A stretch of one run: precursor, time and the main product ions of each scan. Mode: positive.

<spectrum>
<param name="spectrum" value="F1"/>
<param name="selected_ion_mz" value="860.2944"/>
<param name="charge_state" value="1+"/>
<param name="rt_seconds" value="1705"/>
<mass_to_charge>86.0960 95.0480 104.1300 105.0051 146.0560 147.0710 184.0970 264.2050 267.8591 282.3110 283.8920 314.2880 315.2050 316.3280 478.2590 502.5620 579.6830 679.6721</mass_to_charge>
<abundance>15 3 4 3 3 3 100 11 7 3 3 17 29 49 5 5 3 12</abundance>
</spectrum>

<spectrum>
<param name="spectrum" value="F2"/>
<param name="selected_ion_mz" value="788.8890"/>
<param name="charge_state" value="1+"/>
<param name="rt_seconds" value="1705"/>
<mass_to_charge>87.0880 87.8660 95.9050 97.9100 99.0730 99.8630 101.1350 127.8390 182.7900 186.0870 265.2580 445.4500 447.2950 504.4430 506.4180 522.4091 524.4240 605.6600</mass_to_charge>
<abundance>100 35 10 11 19 36 2 20 32 9 2 2 3 27 27 8 58 28</abundance>
</spectrum>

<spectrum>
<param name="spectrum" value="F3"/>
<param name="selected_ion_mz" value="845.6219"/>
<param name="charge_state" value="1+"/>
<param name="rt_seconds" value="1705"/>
<mass_to_charge>86.0700 146.9801 184.0980 185.0111 262.9960 264.2341 280.2510 281.0891 316.3210 565.2300 629.6711 635.3740 640.4871 646.6490 647.6230 662.5071 665.5930 786.6010</mass_to_charge>
<abundance>24 17 100 10 8 10 16 10 11 14 10 7 10 7 53 36 47 46</abundance>
</spectrum>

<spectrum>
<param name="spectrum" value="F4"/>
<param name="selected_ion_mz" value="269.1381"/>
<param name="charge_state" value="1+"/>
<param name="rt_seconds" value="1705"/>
<mass_to_charge>55.9860 57.0390 71.0181 85.1110 95.0610 97.0120 99.0860 100.0560 133.1681 158.0210 159.1221 197.1060 200.0380 209.8511 214.0510 227.9380 234.9711 252.2740</mass_to_charge>
<abundance>7 56 21 16 11 7 100 50 12 28 8 11 13 8 9 10 10 10</abundance>
</spectrum>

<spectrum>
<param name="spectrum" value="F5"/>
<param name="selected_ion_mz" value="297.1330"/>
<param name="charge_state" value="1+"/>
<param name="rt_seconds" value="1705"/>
<mass_to_charge>56.9821 68.9990 70.9960 73.0270 81.0870 83.0380 90.9561 93.0831 95.0821 97.0841 133.0700 139.1470 225.0101 226.0520 227.0271 228.9340 281.0271 283.0070</mass_to_charge>
<abundance>21 11 8 23 19 8 21 9 9 9 8 6 41 15 100 15 17 21</abundance>
</spectrum>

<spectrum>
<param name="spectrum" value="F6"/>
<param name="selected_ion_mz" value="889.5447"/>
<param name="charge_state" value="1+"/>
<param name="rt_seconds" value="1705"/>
<mass_to_charge>86.0650 97.1201 123.0810 184.0510 266.7960 268.0300 268.9881 283.9880 284.8600 322.1490 326.0451 502.3270 516.4001 519.5640 535.2430 605.5020 606.6450 633.5970</mass_to_charge>
<abundance>24 8 8 19 7 100 29 80 21 8 15 12 11 8 8 35 55 13</abundance>
</spectrum>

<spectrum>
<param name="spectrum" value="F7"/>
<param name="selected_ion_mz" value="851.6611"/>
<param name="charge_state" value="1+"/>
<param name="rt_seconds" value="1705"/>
<mass_to_charge>86.0080 104.0040 124.9880 184.0491 185.1331 185.9660 187.0180 202.2361 341.3051 368.3160 540.0551 542.9741 651.4100 668.2340 668.5931 751.7450 774.6251 792.4811</mass_to_charge>
<abundance>13 3 4 100 22 2 1 1 1 2 2 1 2 1 4 2 2 2</abundance>
</spectrum>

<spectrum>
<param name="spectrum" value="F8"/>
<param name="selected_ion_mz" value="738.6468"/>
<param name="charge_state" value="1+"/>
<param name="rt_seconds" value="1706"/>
<mass_to_charge>86.0160 87.0660 102.1270 125.0250 136.9540 147.1870 184.0880 185.0570 186.0960 313.3460 313.8741 363.2700 378.2500 467.4821 494.2050 598.2030 599.6080 681.5200</mass_to_charge>
<abundance>6 2 1 2 1 1 100 26 7 3 1 2 1 1 1 1 14 2</abundance>
</spectrum>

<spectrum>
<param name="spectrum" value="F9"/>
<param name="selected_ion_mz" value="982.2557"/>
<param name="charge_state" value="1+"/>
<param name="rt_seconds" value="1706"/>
<mass_to_charge>91.0860 223.1230 282.9510 284.7630 285.1860 298.9130 299.3540 343.8550 355.0300 356.2310 357.0660 358.8400 359.2530 361.0891 372.2870 415.2880 429.1330 547.7571</mass_to_charge>
<abundance>24 25 21 26 48 32 19 17 100 77 40 44 44 45 17 24 20 16</abundance>
</spectrum>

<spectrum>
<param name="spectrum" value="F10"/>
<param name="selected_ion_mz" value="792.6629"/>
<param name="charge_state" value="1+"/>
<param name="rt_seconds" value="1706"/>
<mass_to_charge>87.1011 125.0360 184.0690 185.0201 186.0300 187.0820 188.0880 651.5811</mass_to_charge>
<abundance>2 2 100 39 39 9 1 1</abundance>
</spectrum>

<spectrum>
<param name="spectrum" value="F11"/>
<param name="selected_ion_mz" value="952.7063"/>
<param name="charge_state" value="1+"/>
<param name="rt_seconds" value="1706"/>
<mass_to_charge>85.0350 96.8760 127.0061 135.1490 146.9831 250.1490 252.2500 262.2570 262.7401 264.2300 280.2110 282.2171 598.5970 599.3050 610.6160 612.6201 628.6511 952.7141</mass_to_charge>
<abundance>2 3 2 2 2 9 5 100 3 48 9 4 3 2 13 12 11 4</abundance>
</spectrum>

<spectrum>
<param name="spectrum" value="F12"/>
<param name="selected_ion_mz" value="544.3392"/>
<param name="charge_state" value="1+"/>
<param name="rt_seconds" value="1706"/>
<mass_to_charge>81.0580 86.0750 102.1190 104.1311 104.9130 184.0101 184.9971 240.2030 258.0940 285.1370 313.2121 355.2420 383.3011 426.3021 485.2711 488.2861 526.3201 544.3441</mass_to_charge>
<abundance>3 5 3 36 2 100 2 2 2 4 2 5 3 2 9 2 14 24</abundance>
</spectrum>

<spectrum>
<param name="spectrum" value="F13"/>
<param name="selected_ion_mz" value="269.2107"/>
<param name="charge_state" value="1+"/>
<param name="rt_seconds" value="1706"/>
<mass_to_charge>54.9850 57.0000 68.9420 71.0450 81.0640 82.9910 88.0640 98.9171 121.0700 130.1070 142.0780 147.1141 149.0090 155.0260 159.1660 197.1780 229.0291 253.0770</mass_to_charge>
<abundance>41 26 15 21 15 16 59 24 14 49 100 15 11 11 15 13 37 17</abundance>
</spectrum>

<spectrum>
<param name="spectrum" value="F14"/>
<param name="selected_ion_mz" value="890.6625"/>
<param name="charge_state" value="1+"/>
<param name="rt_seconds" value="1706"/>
<mass_to_charge>86.1140 184.0540 241.9600 260.0930 281.9951 283.8720 285.9960 314.0520 445.2451 447.2750 504.2920 504.8090 506.4360 507.3820 521.1630 524.2890 560.2450 580.3491</mass_to_charge>
<abundance>19 84 46 7 30 12 63 21 7 7 86 10 55 8 9 30 13 100</abundance>
</spectrum>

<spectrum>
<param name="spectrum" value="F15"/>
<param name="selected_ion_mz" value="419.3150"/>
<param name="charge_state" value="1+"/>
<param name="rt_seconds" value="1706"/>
<mass_to_charge>57.0130 58.0050 71.0331 83.1080 85.1090 88.9240 109.0980 122.8980 132.8291 148.9920 150.0061 150.9890 171.0670 172.1280 332.1731 365.1190 385.2941 403.1790</mass_to_charge>
<abundance>52 7 64 12 22 17 18 7 10 47 27 22 100 66 10 7 10 8</abundance>
</spectrum>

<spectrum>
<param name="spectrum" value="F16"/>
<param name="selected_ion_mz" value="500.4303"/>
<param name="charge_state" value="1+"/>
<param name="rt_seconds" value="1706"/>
<mass_to_charge>55.9911 58.9970 74.0450 102.0070 142.1640 191.0281 194.1240 202.9640 284.7811 334.7461 351.3541 359.1460 388.3141 388.9170 393.1440 443.2200 444.3351 482.2800</mass_to_charge>
<abundance>5 13 100 4 3 3 3 7 6 4 4 4 4 3 4 4 18 4</abundance>
</spectrum>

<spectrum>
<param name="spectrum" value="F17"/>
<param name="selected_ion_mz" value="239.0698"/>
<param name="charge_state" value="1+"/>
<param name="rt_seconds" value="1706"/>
<mass_to_charge>57.0140 67.0110 70.9940 73.0150 81.1130 83.0561 89.0120 91.0640 95.0010 105.0670 119.0280 123.0810 133.1721 137.1620 162.9370 179.1551 183.1070 221.0591</mass_to_charge>
<abundance>37 10 11 47 13 12 41 73 16 30 17 29 17 13 10 10 11 100</abundance>
</spectrum>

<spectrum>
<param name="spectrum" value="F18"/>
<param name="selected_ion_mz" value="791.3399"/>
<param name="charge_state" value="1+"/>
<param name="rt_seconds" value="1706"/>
<mass_to_charge>86.1190 87.1000 125.0340 184.0540 185.0421 186.0910 187.0630 188.0691 316.3241 652.5430 734.4481</mass_to_charge>
<abundance>8 1 2 100 37 32 14 4 1 2 1</abundance>
</spectrum>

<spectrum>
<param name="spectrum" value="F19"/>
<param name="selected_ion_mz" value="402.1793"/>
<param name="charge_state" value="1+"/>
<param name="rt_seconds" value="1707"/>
<mass_to_charge>73.0201 99.0220 100.0750 149.0630 149.9041 166.9680 171.1460 221.0491 222.0571 225.0900 226.0791 239.1050 240.0320 295.0960 296.1570 299.0310 299.9860 314.1830</mass_to_charge>
<abundance>19 71 27 30 17 21 30 35 58 100 100 61 54 30 88 15 44 19</abundance>
</spectrum>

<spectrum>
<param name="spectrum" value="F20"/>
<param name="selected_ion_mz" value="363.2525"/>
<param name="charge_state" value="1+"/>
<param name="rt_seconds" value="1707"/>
<mass_to_charge>56.9370 81.0611 89.1120 95.0481 99.1270 102.0290 109.0271 125.1620 147.1140 148.9630 179.1331 195.1260 250.0030 250.8140 251.1690 307.1391 317.2620 345.3680</mass_to_charge>
<abundance>46 4 5 3 2 2 3 2 2 100 2 3 2 2 20 6 1 2</abundance>
</spectrum>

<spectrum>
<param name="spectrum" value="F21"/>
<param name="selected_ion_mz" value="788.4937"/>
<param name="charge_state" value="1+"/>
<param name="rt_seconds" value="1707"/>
<mass_to_charge>86.8880 99.0030 99.9150 104.9750 106.1380 106.9491 126.1340 127.9180 144.9100 185.8010 341.2280 445.3050 447.3451 504.4280 506.4220 522.4280 524.4300 605.6411</mass_to_charge>
<abundance>75 57 67 22 9 24 20 34 3 14 5 5 5 50 47 13 100 46</abundance>
</spectrum>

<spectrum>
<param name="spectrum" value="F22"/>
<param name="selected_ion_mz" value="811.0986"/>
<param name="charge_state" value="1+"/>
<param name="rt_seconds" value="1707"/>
<mass_to_charge>70.9680 86.0530 86.9960 95.1180 125.0300 146.9241 184.0741 185.0370 605.5850 606.6370 627.6040 628.6021 751.5500 752.5800</mass_to_charge>
<abundance>2 14 2 1 3 27 100 11 3 20 9 43 3 23</abundance>
</spectrum>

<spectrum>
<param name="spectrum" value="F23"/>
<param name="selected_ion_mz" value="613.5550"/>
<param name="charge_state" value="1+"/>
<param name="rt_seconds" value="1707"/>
<mass_to_charge>67.0120 68.9760 71.0340 74.9990 81.0591 83.0721 85.0881 93.0790 95.0550 97.0860 109.0620 119.0940 121.0891 131.1631 133.1270 161.0440 203.1610 269.2260</mass_to_charge>
<abundance>4 6 100 4 5 6 84 6 8 5 4 5 4 4 5 5 7 5</abundance>
</spectrum>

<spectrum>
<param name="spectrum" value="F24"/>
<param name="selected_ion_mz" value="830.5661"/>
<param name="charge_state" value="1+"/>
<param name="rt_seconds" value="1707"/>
<mass_to_charge>81.0190 86.0850 95.0010 104.9890 119.0120 125.0080 146.9021 184.0650 185.0440 547.3560 570.6541 607.6730 625.5811 647.5411 647.9401 730.7400 771.4691 812.6230</mass_to_charge>
<abundance>1 15 2 2 1 3 13 100 9 2 4 1 5 49 2 2 18 2</abundance>
</spectrum>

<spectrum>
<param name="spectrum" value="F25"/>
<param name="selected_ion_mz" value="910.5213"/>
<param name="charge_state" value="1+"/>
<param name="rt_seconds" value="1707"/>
<mass_to_charge>102.1200 104.0340 123.0661 136.9911 149.1181 187.0110 290.1720 306.0161 307.2490 341.2660 485.4080 494.9510 500.8540 515.5540 628.3840 641.5480 724.9220 892.5250</mass_to_charge>
<abundance>2 14 2 2 2 2 3 100 1 1 2 2 2 2 2 3 2 2</abundance>
</spectrum>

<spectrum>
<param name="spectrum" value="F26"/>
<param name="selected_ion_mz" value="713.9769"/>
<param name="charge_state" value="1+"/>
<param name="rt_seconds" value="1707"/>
<mass_to_charge>354.6740 382.3770 382.6971 397.6520 398.7050 424.7340 439.6660 466.7821 470.9320 481.7680 508.9661 512.9700 540.9641 561.8630 562.1830 572.3901 576.9861 603.9750</mass_to_charge>
<abundance>35 14 90 13 19 100 43 39 14 14 84 37 17 15 14 25 45 18</abundance>
</spectrum>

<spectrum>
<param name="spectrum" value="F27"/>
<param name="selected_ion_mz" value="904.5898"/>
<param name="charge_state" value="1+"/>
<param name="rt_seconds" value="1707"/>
<mass_to_charge>104.0611 184.1211 185.0670 296.9160 300.9410 303.9220 325.1740 341.3540 480.3560 490.7410 504.4280 506.5591 595.2701 611.7510 628.8320 642.4680 723.5591 788.6840</mass_to_charge>
<abundance>16 100 11 13 21 14 10 20 10 13 13 14 33 13 15 13 42 10</abundance>
</spectrum>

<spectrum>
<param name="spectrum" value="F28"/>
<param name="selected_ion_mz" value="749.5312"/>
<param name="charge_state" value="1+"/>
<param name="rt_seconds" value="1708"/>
<mass_to_charge>86.0061 90.9660 125.0231 146.9281 184.1070 185.0990 186.0410 186.9061 385.2180 386.0981 519.7731 585.4561 603.5900 603.9301 624.6440 625.5441 626.2131 689.7021</mass_to_charge>
<abundance>3 3 2 24 100 26 14 3 2 3 2 5 8 2 2 76 2 3</abundance>
</spectrum>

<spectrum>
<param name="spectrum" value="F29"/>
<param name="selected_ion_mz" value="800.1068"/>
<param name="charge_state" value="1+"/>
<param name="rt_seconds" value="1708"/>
<mass_to_charge>124.8740 146.9500 184.0011 184.9280 504.1761 505.5150 605.5281 606.5820 616.9490 627.5701 628.0920 628.6061 648.9921 675.9930 751.5370 752.5950 788.6710 789.7531</mass_to_charge>
<abundance>2 8 100 5 4 2 5 3 2 13 1 12 1 2 8 7 3 3</abundance>
</spectrum>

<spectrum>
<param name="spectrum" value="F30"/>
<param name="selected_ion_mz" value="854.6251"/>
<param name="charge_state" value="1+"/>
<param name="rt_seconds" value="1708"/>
<mass_to_charge>86.0520 86.9980 104.0951 123.0030 184.0721 185.1031 186.0591 212.0410 314.2061 314.7461 323.9640 391.4650 494.4940 502.4831 571.3101 671.5370 749.5040 795.5490</mass_to_charge>
<abundance>12 2 2 2 100 11 4 2 22 3 4 2 3 3 4 11 3 3</abundance>
</spectrum>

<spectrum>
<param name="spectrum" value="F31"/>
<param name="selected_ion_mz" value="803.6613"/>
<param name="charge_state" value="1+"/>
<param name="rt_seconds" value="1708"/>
<mass_to_charge>86.0090 142.0560 146.9431 184.1611 185.0790 198.0031 313.1951 387.1681 495.1220 495.4441 551.2820 551.6620 599.5370 607.3510 621.5170 622.2350 663.5200 745.4891</mass_to_charge>
<abundance>16 4 28 94 8 5 7 5 10 8 12 6 11 9 100 3 10 29</abundance>
</spectrum>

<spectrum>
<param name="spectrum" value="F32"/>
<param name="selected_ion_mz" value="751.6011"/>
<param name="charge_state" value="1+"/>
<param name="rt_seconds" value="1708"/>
<mass_to_charge>66.9861 69.0640 71.0630 81.0120 83.0381 95.0740 109.0770 111.0690 121.1471 146.9621 184.0670 265.2120 267.2250 361.2810 467.3070 469.3481 605.6050 627.5650</mass_to_charge>
<abundance>2 1 2 4 2 4 3 1 1 87 7 3 2 2 5 1 48 100</abundance>
</spectrum>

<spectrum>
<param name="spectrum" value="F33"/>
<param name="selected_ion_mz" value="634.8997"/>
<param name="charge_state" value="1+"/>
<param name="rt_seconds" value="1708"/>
<mass_to_charge>95.1150 339.3720 357.0370 386.7460 401.1151 401.7901 428.7601 442.8300 443.7870 470.8621 484.9481 496.9141 511.8880 512.8470 538.7340 554.9730 581.2930 601.5521</mass_to_charge>
<abundance>17 34 19 18 18 26 33 17 20 64 34 17 24 31 24 49 31 100</abundance>
</spectrum>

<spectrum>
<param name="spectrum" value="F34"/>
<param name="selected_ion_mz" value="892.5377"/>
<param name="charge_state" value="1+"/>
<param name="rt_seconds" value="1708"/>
<mass_to_charge>183.8071 184.1190 243.0240 244.1711 282.0561 284.0790 287.0290 287.9620 445.2090 504.4101 505.3370 506.3830 507.3480 526.2341 562.1090 581.2140 582.3350 846.6160</mass_to_charge>
<abundance>16 18 22 27 12 20 24 42 19 100 63 83 24 38 13 21 57 19</abundance>
</spectrum>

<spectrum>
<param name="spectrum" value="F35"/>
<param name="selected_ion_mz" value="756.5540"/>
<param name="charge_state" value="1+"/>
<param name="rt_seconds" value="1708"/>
<mass_to_charge>71.0630 124.9860 184.0880 185.0741 330.3060 337.2841 613.5850 754.6921</mass_to_charge>
<abundance>5 2 100 17 1 3 20 4</abundance>
</spectrum>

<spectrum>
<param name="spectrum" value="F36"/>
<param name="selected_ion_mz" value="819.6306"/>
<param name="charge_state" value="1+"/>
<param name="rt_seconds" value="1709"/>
<mass_to_charge>86.0400 87.0191 121.0850 124.8990 146.9361 184.0130 184.9000 186.0671 187.0471 504.2230 504.6840 554.5721 614.7341 636.6210 656.6680 678.6221 760.5850 761.3091</mass_to_charge>
<abundance>13 2 3 2 6 100 13 2 2 4 2 2 3 16 3 4 18 2</abundance>
</spectrum>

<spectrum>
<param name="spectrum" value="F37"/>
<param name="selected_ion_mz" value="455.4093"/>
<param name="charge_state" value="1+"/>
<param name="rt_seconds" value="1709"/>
<mass_to_charge>56.9931 71.0770 97.0680 102.0610 148.9730 165.0580 167.0661 184.8060 202.1100 209.0440 213.1100 231.1920 239.2291 284.0040 371.9901 385.9280 399.1260 437.3690</mass_to_charge>
<abundance>13 11 11 8 16 10 8 9 9 9 14 100 10 8 9 10 8 11</abundance>
</spectrum>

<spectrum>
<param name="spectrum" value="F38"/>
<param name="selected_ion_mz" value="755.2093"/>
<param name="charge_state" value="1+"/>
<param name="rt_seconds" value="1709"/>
<mass_to_charge>71.0800 72.0560 81.0070 85.1090 86.1010 97.1090 125.0390 184.1051 185.0090 186.0271 330.2560 331.2310 337.3860 338.3550 570.5410 613.3491 613.6570 614.6760</mass_to_charge>
<abundance>10 2 2 8 5 1 2 100 28 13 2 2 4 5 10 2 3 42</abundance>
</spectrum>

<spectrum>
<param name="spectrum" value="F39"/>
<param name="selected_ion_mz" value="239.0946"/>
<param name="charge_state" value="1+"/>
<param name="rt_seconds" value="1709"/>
<mass_to_charge>54.9831 56.8990 59.9700 73.0741 81.0041 83.1161 91.0210 92.0690 95.0800 96.0460 97.1271 105.1000 158.0731 163.9850 170.1441 184.1850 211.9100 221.9940</mass_to_charge>
<abundance>19 21 13 48 14 25 38 24 14 14 25 33 17 13 13 13 13 100</abundance>
</spectrum>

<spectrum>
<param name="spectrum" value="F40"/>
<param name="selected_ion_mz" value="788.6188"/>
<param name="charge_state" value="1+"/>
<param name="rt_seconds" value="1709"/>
<mass_to_charge>86.8960 87.9340 88.9410 106.1300 183.9650 185.8190 505.3870 506.3730 507.4380 508.4290 524.4431 525.4500 526.4711 607.6171</mass_to_charge>
<abundance>35 18 2 2 100 80 2 2 1 1 1 3 3 2</abundance>
</spectrum>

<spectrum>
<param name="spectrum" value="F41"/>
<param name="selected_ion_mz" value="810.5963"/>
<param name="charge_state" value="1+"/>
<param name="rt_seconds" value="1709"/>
<mass_to_charge>183.9150 262.2960 605.6461 606.6350 610.6191 627.6740 628.6220 752.5920 793.7191</mass_to_charge>
<abundance>100 2 2 13 2 3 27 13 1</abundance>
</spectrum>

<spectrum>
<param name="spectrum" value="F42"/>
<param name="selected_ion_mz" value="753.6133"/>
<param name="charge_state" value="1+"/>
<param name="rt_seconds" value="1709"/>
<mass_to_charge>71.0900 125.0711 184.0810 185.0890 337.2791 613.6350</mass_to_charge>
<abundance>3 2 100 16 3 12</abundance>
</spectrum>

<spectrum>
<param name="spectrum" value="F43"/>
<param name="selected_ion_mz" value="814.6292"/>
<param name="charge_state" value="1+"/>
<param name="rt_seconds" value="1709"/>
<mass_to_charge>86.1001 124.9621 184.0470 185.0240 186.0500 187.0480 504.3590 506.4730 524.2960 633.6340 757.4860</mass_to_charge>
<abundance>8 2 100 24 12 1 6 3 2 1 3</abundance>
</spectrum>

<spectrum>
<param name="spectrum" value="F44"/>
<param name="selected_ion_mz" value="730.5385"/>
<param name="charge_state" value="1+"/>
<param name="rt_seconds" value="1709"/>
<mass_to_charge>68.9580 81.0820 83.0780 86.0541 95.0960 97.0991 111.1181 184.0231 185.1001 308.3191 337.2860 338.3130 339.2961 340.2580 392.3250 393.2460 394.2700 589.6331</mass_to_charge>
<abundance>5 5 5 3 4 7 3 100 7 3 17 29 21 4 5 8 4 37</abundance>
</spectrum>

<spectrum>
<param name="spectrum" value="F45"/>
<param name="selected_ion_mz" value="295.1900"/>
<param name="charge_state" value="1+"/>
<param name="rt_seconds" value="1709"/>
<mass_to_charge>56.9341 73.0260 91.0110 109.1460 221.1331 222.0050 225.0211 227.0361 228.9510 249.2910</mass_to_charge>
<abundance>5 17 23 1 3 1 100 15 3 2</abundance>
</spectrum>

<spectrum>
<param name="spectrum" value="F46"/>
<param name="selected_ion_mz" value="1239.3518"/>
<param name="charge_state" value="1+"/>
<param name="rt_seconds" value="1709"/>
<mass_to_charge>86.0940 146.9680 183.9741 351.0960 504.2591 504.6720 505.2411 505.6991 506.3770 507.3750 534.9430 597.2730 599.3331 605.3300 627.5420 628.5720 810.6820 882.6830</mass_to_charge>
<abundance>57 100 27 24 87 66 22 24 57 23 23 25 36 22 51 34 25 29</abundance>
</spectrum>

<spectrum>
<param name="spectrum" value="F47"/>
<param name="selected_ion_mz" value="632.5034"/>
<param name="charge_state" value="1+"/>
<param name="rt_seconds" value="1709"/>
<mass_to_charge>165.1071 225.1750 227.0921 279.0920 281.2580 283.1690 334.1000 334.6680 335.1350 335.6660 337.1041 338.1391 390.3290 391.1920 447.2791 449.3871 503.2080 573.3571</mass_to_charge>
<abundance>2 1 5 98 2 8 2 8 100 2 1 1 2 30 15 2 2 1</abundance>
</spectrum>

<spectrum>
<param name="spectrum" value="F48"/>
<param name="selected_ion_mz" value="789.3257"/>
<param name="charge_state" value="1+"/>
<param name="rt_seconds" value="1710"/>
<mass_to_charge>105.0260 126.0810 183.7920 185.8230 504.4440 505.4490 506.4100 507.4300 524.4600 525.4120 606.6490</mass_to_charge>
<abundance>2 6 100 3 2 2 2 2 4 6 4</abundance>
</spectrum>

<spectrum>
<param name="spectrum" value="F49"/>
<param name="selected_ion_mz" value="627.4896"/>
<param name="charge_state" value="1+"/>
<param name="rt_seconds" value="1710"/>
<mass_to_charge>71.0301 81.0800 91.0210 95.0801 97.0691 119.0590 203.1151 221.9341 222.9971 225.0370 226.9691 239.0780 241.1570 296.0451 341.2860 459.2281 515.3920 571.5001</mass_to_charge>
<abundance>6 7 5 8 4 5 4 5 5 6 8 6 6 6 36 12 100 56</abundance>
</spectrum>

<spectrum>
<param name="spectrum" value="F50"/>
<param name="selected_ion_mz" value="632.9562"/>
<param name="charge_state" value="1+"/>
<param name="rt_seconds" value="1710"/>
<mass_to_charge>216.0600 279.0791 354.9680 382.6960 397.8740 424.2151 424.7730 438.8120 439.7950 440.7090 466.8221 481.7700 508.5370 508.9880 523.6480 524.0370 550.8810 582.9800</mass_to_charge>
<abundance>19 21 26 50 31 18 100 36 24 26 91 43 26 83 25 28 76 18</abundance>
</spectrum>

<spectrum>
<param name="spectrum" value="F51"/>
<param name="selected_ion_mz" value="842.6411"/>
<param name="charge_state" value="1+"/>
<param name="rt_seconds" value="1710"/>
<mass_to_charge>86.0720 87.0340 124.8660 184.0900 185.1290 186.0251 187.0670 236.2300 250.1420 284.0420 284.8801 491.3960 502.3850 518.5851 545.0970 589.0630 659.7750 783.4380</mass_to_charge>
<abundance>9 3 3 100 29 20 4 1 2 5 2 2 2 2 1 2 2 4</abundance>
</spectrum>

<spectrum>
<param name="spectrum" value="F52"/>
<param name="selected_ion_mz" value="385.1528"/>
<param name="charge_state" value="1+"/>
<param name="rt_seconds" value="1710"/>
<mass_to_charge>56.9910 73.0390 91.0210 101.0870 111.0871 129.0110 147.0610 225.0201 226.0291 227.1001 227.9710 241.0981 242.1240 284.9570 327.9900 354.9621 355.2931 371.1121</mass_to_charge>
<abundance>10 9 18 21 56 100 47 9 29 20 11 9 12 16 8 15 8 7</abundance>
</spectrum>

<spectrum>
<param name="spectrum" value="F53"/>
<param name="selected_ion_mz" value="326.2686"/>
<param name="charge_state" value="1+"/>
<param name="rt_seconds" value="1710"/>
<mass_to_charge>56.9980 58.9291 61.9710 71.0400 82.9011 85.0851 86.0631 88.0690 89.0810 95.0220 117.0640 121.0270 165.0490 182.9400 234.9901 241.9621 284.3110 291.0520</mass_to_charge>
<abundance>30 100 14 43 11 20 19 43 28 14 19 41 19 19 9 59 9 12</abundance>
</spectrum>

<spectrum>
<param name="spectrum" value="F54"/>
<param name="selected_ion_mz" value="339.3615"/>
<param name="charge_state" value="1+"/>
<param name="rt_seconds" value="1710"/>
<mass_to_charge>54.9880 56.9551 66.9970 70.9921 81.1101 83.0950 85.0490 97.1161 98.0950 107.0610 109.0551 111.1351 121.0520 135.1581 149.0790 283.1080 304.2700 322.2901</mass_to_charge>
<abundance>41 87 31 34 55 100 19 92 15 13 29 33 29 27 21 42 13 22</abundance>
</spectrum>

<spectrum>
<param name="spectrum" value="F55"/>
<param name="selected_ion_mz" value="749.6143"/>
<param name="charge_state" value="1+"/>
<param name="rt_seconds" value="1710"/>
<mass_to_charge>80.9660 86.0620 95.0960 146.9800 184.0450 185.0280 186.0790 187.0501 385.3380 566.1040 566.5500 603.5671 624.3951 625.6210 638.1890 689.5750 705.4750 749.6030</mass_to_charge>
<abundance>3 3 2 20 100 25 7 2 2 2 2 12 2 54 2 2 2 24</abundance>
</spectrum>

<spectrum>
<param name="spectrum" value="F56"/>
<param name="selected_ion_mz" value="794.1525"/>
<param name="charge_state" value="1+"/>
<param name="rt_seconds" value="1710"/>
<mass_to_charge>87.0431 104.1440 184.0271 185.0960 186.0650 187.1900 315.2670 316.1120 385.0010 527.1120 528.0261 604.9900 610.5880 652.6251 734.5280 739.7220</mass_to_charge>
<abundance>1 2 100 21 13 4 4 3 2 1 2 2 4 6 3 2</abundance>
</spectrum>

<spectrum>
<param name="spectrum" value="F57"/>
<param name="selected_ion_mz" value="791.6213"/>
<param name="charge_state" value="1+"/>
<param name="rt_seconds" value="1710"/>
<mass_to_charge>125.1380 184.1910 185.0500 186.0160 187.0661 314.3770</mass_to_charge>
<abundance>2 100 42 29 4 1</abundance>
</spectrum>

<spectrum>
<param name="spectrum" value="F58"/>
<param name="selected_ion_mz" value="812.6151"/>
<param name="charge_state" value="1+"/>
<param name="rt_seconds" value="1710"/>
<mass_to_charge>125.1291 184.1960 185.0130 185.9931</mass_to_charge>
<abundance>4 100 35 11</abundance>
</spectrum>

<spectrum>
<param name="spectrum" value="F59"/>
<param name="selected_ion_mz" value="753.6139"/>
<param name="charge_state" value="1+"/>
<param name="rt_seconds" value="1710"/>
<mass_to_charge>71.0631 85.0791 86.0571 125.0090 184.0231 185.0500 186.0771 337.3240 338.2320 418.3340 570.5740 614.5790</mass_to_charge>
<abundance>4 4 4 2 100 27 11 4 2 1 7 17</abundance>
</spectrum>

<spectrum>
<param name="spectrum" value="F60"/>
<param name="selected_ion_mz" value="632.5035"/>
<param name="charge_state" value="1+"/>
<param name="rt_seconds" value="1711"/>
<mass_to_charge>165.1431 184.0430 202.0060 228.2270 279.1100 280.1041 282.1080 283.0660 284.2041 334.6570 335.1640 336.1940 391.1430 392.1570 447.1550 448.3000 450.3541 574.2390</mass_to_charge>
<abundance>3 5 4 5 100 76 4 5 13 7 98 94 19 31 10 21 5 5</abundance>
</spectrum>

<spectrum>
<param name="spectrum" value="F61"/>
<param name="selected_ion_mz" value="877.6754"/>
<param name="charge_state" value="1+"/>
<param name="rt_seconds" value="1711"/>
<mass_to_charge>86.0750 103.9821 184.0890 185.0140 186.1010 291.0260 468.2850 516.0391 623.7700 641.3050 676.5240 693.5580 695.0640 788.6960 800.4840 818.6490 860.2000 860.7200</mass_to_charge>
<abundance>12 4 100 40 6 5 4 4 5 4 9 4 5 5 3 8 11 11</abundance>
</spectrum>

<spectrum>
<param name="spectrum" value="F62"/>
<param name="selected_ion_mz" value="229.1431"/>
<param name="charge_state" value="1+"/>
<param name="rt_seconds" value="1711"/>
<mass_to_charge>57.0010 66.9621 68.9500 83.0670 88.0260 95.0550 97.0540 100.0731 101.0340 104.9530 108.0550 109.0021 114.0960 115.0800 145.0830 151.0500 158.9371 173.0410</mass_to_charge>
<abundance>5 4 19 8 6 8 3 100 3 3 6 4 14 8 3 9 4 4</abundance>
</spectrum>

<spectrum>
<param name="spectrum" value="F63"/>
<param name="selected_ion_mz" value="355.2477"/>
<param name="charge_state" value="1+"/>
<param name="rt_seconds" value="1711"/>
<mass_to_charge>56.9910 68.9510 71.0930 72.9391 80.9980 91.0630 149.0640 153.0271 165.1540 221.1161 231.2401 249.0480 267.1580 268.7240 269.0970 277.0980 285.0291 303.0821</mass_to_charge>
<abundance>14 4 5 43 4 84 5 5 4 5 5 13 10 6 7 7 100 9</abundance>
</spectrum>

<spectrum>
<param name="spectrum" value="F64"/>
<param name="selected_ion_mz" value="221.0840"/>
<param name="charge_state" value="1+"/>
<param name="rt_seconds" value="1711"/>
<mass_to_charge>56.9141 58.9700 73.0021 74.0390 75.0090 89.1000 90.9771 92.0970 93.0230 95.0870 107.0140 109.0810 121.0601 139.0571 148.9460 177.1380 181.0500 209.0440</mass_to_charge>
<abundance>3 3 30 3 9 3 23 4 13 4 3 3 5 3 100 4 4 8</abundance>
</spectrum>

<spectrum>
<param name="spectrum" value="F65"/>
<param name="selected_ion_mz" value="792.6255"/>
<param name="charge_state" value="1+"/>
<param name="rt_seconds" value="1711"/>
<mass_to_charge>86.0540 87.0900 124.9960 184.0750 185.0441 186.0710 187.0180 188.0630 315.3820 651.6591</mass_to_charge>
<abundance>6 2 2 100 35 30 7 1 1 1</abundance>
</spectrum>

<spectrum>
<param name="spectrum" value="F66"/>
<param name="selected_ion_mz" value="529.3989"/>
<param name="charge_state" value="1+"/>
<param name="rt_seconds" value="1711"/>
<mass_to_charge>86.0130 102.0551 104.0440 184.0910 258.0811 284.6861 346.3380 473.3370 511.4270</mass_to_charge>
<abundance>4 5 63 100 2 2 2 4 17</abundance>
</spectrum>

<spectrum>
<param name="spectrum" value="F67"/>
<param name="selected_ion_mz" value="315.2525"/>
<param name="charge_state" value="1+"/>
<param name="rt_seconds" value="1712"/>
<mass_to_charge>54.9380 55.9800 56.9850 69.0141 71.0370 82.0640 91.0210 92.0200 95.1171 111.1151 121.0950 139.1200 149.0000 185.0370 203.1030 225.0490 226.1130 226.9960</mass_to_charge>
<abundance>68 16 30 15 26 16 35 24 18 16 44 100 41 24 83 30 71 13</abundance>
</spectrum>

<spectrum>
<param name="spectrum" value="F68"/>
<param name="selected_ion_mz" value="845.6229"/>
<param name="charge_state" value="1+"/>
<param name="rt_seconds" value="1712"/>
<mass_to_charge>71.0270 83.0300 86.0980 97.0740 124.8670 146.9180 184.0930 185.1350 239.1391 293.2110 343.0320 641.5980 663.5010 664.1760 681.4080 768.3170 787.5211 788.6910</mass_to_charge>
<abundance>1 1 9 2 4 8 100 3 3 1 2 6 17 1 1 1 23 3</abundance>
</spectrum>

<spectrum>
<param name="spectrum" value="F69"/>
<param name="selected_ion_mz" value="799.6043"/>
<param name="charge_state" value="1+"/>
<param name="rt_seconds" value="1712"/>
<mass_to_charge>86.0411 87.1090 125.0300 146.9200 184.0511 185.0381 186.0480 196.0310 337.2420 677.4120 677.8300</mass_to_charge>
<abundance>4 1 1 1 100 15 2 1 2 2 2</abundance>
</spectrum>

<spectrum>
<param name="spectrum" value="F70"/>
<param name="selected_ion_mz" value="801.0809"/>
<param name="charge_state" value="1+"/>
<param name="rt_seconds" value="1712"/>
<mass_to_charge>86.1030 104.0590 184.0771 199.2190 242.1420 268.1561 283.1600 342.2941 446.4330 504.3000 505.5521 507.1811 606.3820 607.4720 608.7850 619.9920 624.8090 651.4330</mass_to_charge>
<abundance>9 19 100 8 8 11 13 10 8 18 11 15 10 24 8 12 8 11</abundance>
</spectrum>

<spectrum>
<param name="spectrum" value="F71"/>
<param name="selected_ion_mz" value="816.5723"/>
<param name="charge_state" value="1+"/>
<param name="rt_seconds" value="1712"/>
<mass_to_charge>86.0511 87.0760 104.1170 125.0050 183.9951 185.0461 186.0650 187.1120 757.4821</mass_to_charge>
<abundance>5 2 1 2 100 26 15 3 3</abundance>
</spectrum>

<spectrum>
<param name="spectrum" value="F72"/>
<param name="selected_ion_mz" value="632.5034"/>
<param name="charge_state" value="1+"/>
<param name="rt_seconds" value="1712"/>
<mass_to_charge>133.1681 184.0051 279.0391 280.2061 281.0610 284.1580 313.2760 335.1360 336.1480 337.2630 339.1210 355.1701 392.1530 393.1591 448.4210 451.2720 599.6070 604.5161</mass_to_charge>
<abundance>13 20 52 60 22 10 28 36 89 100 13 7 19 21 10 8 22 9</abundance>
</spectrum>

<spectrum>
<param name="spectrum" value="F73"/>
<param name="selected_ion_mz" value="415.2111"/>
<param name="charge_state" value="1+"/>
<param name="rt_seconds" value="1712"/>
<mass_to_charge>71.0570 74.0520 85.0150 91.0750 101.1390 101.9450 110.9240 119.1160 120.1100 123.1390 128.9810 135.0310 147.0780 151.0880 202.1970 255.2490 345.1820 345.9550</mass_to_charge>
<abundance>4 3 2 4 2 2 4 100 53 2 2 2 2 2 4 2 4 9</abundance>
</spectrum>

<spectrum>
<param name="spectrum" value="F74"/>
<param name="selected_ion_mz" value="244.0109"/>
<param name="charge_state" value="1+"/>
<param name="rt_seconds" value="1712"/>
<mass_to_charge>54.9820 66.8860 69.0680 72.9041 83.0171 85.0600 97.0940 112.0450 113.9810 121.0930 123.0520 131.9660 159.9080 170.0910 187.9921 197.9391 216.0330 226.1310</mass_to_charge>
<abundance>80 4 4 24 100 6 4 6 4 7 4 4 17 4 7 6 7 11</abundance>
</spectrum>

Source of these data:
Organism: Homo sapiens
MS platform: Orbitrap Eclipse
Run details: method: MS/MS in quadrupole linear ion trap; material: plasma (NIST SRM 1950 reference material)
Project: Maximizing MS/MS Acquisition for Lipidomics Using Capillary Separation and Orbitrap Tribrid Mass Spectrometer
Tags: lipidomics, nanoLC, tribrid instrument
Accession: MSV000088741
